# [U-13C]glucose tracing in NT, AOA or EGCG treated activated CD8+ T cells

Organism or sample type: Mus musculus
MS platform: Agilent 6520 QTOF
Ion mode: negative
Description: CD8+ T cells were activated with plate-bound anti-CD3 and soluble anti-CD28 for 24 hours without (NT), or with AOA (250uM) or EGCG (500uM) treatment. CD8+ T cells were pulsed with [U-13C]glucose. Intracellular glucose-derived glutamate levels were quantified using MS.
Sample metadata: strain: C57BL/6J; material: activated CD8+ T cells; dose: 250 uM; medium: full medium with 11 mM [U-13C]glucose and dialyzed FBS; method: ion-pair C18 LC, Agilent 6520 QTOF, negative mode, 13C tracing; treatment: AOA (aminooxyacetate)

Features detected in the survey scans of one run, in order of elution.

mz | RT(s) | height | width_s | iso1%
300.885 | 362 | 1.5e3 | 1 | -
558.811 | 362 | 4.6e3 | 1 | -
366.875 | 362 | 4.6e3 | 1 | -
560.809 | 362 | 4.4e3 | 1 | -
434.862 | 362 | 4.4e3 | 1 | -
626.795 | 362 | 4.3e3 | 1 | -
492.820 | 362 | 4.2e3 | 1 | -
696.782 | 362 | 4.1e3 | 1 | -
628.793 | 362 | 4.1e3 | 1 | -
764.770 | 362 | 3.7e3 | 1 | -
694.783 | 362 | 3.6e3 | 1 | -
832.758 | 362 | 2.6e3 | 1 | -
172.941 | 362 | 2.1e3 | 2 | -
562.805 | 362 | 1.4e3 | 1 | -
376.904 | 362 | 4.6e3 | 4 | -
840.791 | 362 | 4.2e3 | 2 | -
908.776 | 362 | 3.4e3 | 2 | 36
900.741 | 362 | 2.2e3 | 1 | -
968.734 | 362 | 1.4e3 | 1 | -
1036.726 | 362 | 1.3e3 | 1 | -
744.824 | 362 | 1.3e3 | 2 | -
978.760 | 362 | 1.9e3 | 1 | -
1112.743 | 362 | 1.3e3 | 2 | 62
977.764 | 362 | 1.3e3 | 1 | -
880.799 | 362 | 1.3e3 | 3 | -
846.801 | 362 | 1.2e3 | 2 | -
716.842 | 363 | 4.4e3 | 5 | -
884.814 | 363 | 1.9e3 | 5 | 78
749.840 | 363 | 1.6e3 | 4 | -
604.870 | 363 | 1.6e3 | 1 | -
536.887 | 363 | 1.6e3 | 2 | -
808.827 | 363 | 1.6e3 | 2 | -
468.897 | 363 | 1.4e3 | 2 | -
845.809 | 363 | 1.2e3 | 2 | -
914.790 | 363 | 1.2e3 | 2 | 46
852.818 | 363 | 3.2e3 | 7 | -
816.831 | 363 | 1.9e3 | 2 | 83
748.840 | 363 | 1.6e3 | 4 | -
672.859 | 363 | 1.6e3 | 2 | -
1054.783 | 363 | 4.3e3 | 5 | -
